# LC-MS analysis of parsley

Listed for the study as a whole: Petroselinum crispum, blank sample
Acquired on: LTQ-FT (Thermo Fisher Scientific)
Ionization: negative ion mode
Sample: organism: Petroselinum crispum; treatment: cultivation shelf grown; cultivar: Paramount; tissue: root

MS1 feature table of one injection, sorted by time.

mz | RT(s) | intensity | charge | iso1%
407.0054 | 1212 | 2.3e4 | - | -
630.9934 | 1212 | 1.5e4 | - | -
597.0443 | 1212 | 1.4e4 | - | -
288.9868 | 1212 | 1.1e4 | - | -
847.0822 | 1212 | 7.8e3 | - | -
533.1349 | 1215 | 7.3e4 | 1 | 23
405.0290 | 1215 | 2.0e4 | - | -
776.0953 | 1219 | 1.2e4 | - | -
289.9363 | 1223 | 7.9e3 | - | -
569.1114 | 1227 | 1.7e4 | - | -
543.1564 | 1227 | 1.3e4 | - | -
531.1565 | 1227 | 7.6e3 | - | -
635.2369 | 1231 | 6.7e3 | - | -
415.1462 | 1235 | 6.5e3 | - | -
387.1179 | 1239 | 1.0e5 | - | -
584.0679 | 1239 | 1.8e4 | - | -
909.2471 | 1239 | 1.3e4 | - | -
661.1832 | 1239 | 1.2e4 | 1 | 31
427.1084 | 1243 | 3.2e4 | - | -
341.1082 | 1243 | 1.9e4 | - | -
726.2781 | 1243 | 1.4e4 | - | -
453.1227 | 1243 | 7.9e3 | - | -
469.0957 | 1247 | 4.3e4 | 1 | 12
485.1980 | 1247 | 2.9e4 | - | -
547.1864 | 1247 | 1.3e4 | - | -
732.1781 | 1247 | 1.2e4 | - | -
485.0597 | 1247 | 1.1e4 | - | -
427.1468 | 1247 | 1.0e4 | - | -
549.1871 | 1247 | 9.7e3 | - | -
443.1405 | 1250 | 1.9e4 | - | -
474.1550 | 1250 | 1.1e4 | - | -
484.0514 | 1250 | 7.8e3 | - | -
544.2239 | 1255 | 6.3e4 | 1 | 22
500.1983 | 1255 | 3.3e4 | - | -
727.2468 | 1255 | 1.7e4 | - | -
1127.6547 | 1258 | 1.1e4 | - | -
959.6908 | 1258 | 8.4e3 | - | -
805.2000 | 1262 | 3.5e4 | - | -
517.1408 | 1262 | 2.8e4 | - | -
481.0863 | 1262 | 1.6e4 | - | -
892.2602 | 1262 | 1.3e4 | - | -
446.1154 | 1262 | 9.5e3 | - | -
583.1153 | 1266 | 4.6e4 | - | -
514.1767 | 1266 | 4.1e4 | - | -
890.2521 | 1266 | 3.4e4 | - | -
550.1187 | 1266 | 2.1e4 | - | -
750.2121 | 1266 | 1.6e4 | - | -
565.1990 | 1266 | 1.6e4 | - | -
561.2007 | 1266 | 1.5e4 | - | -
1120.6185 | 1266 | 1.3e4 | - | -
748.6525 | 1266 | 1.3e4 | - | -
563.8366 | 1266 | 1.2e4 | - | -
591.2179 | 1266 | 1.1e4 | - | -
519.2154 | 1269 | 1.8e4 | - | -
964.8381 | 1269 | 1.7e4 | - | -
468.0899 | 1269 | 1.6e4 | - | -
468.0476 | 1269 | 1.1e4 | - | -
610.5714 | 1269 | 1.0e4 | - | -
560.3258 | 1269 | 9.5e3 | - | -
673.2278 | 1269 | 9.0e3 | - | -
472.1522 | 1269 | 8.8e3 | - | -
466.1551 | 1269 | 7.7e3 | - | -
635.1699 | 1272 | 5.8e4 | - | -
174.0406 | 1272 | 2.2e4 | - | -
808.3076 | 1275 | 7.2e4 | 1 | 37
468.2329 | 1275 | 2.0e4 | - | -
517.7218 | 1275 | 1.8e4 | - | -
810.2912 | 1275 | 1.6e4 | - | -
310.1143 | 1275 | 1.5e4 | - | -
967.4287 | 1275 | 1.4e4 | - | -
468.0681 | 1275 | 1.1e4 | - | -
481.1383 | 1275 | 1.1e4 | - | -
482.1039 | 1275 | 7.7e3 | - | -
544.1340 | 1278 | 2.8e4 | - | -
154.9985 | 1278 | 2.4e4 | - | -
975.3047 | 1278 | 1.9e4 | - | -
817.2628 | 1278 | 1.4e4 | - | -
727.2360 | 1278 | 8.1e3 | - | -
398.9843 | 1281 | 1.4e4 | - | -
592.0366 | 1284 | 3.4e4 | 1 | 29
437.0981 | 1284 | 3.3e4 | - | -
552.1329 | 1284 | 3.0e4 | 1 | 33
614.1732 | 1284 | 9.1e3 | - | -
630.2164 | 1284 | 6.4e3 | - | -
577.0807 | 1287 | 3.5e4 | - | -
541.0882 | 1287 | 1.8e4 | - | -
917.2204 | 1287 | 1.5e4 | 1 | 39
500.1967 | 1287 | 1.3e4 | - | -
949.3353 | 1287 | 9.0e3 | - | -
429.1246 | 1291 | 6.0e4 | 1 | 21
424.1458 | 1295 | 2.3e4 | - | -
962.2475 | 1295 | 1.2e4 | - | -
385.1842 | 1295 | 8.5e3 | - | -
485.1982 | 1299 | 3.0e4 | - | -
726.2742 | 1299 | 2.1e4 | - | -
207.0873 | 1299 | 1.6e4 | - | -
385.0901 | 1299 | 9.4e3 | - | -
547.1883 | 1299 | 9.3e3 | - | -
385.0757 | 1299 | 7.2e3 | - | -
727.2475 | 1302 | 1.6e4 | 1 | 35
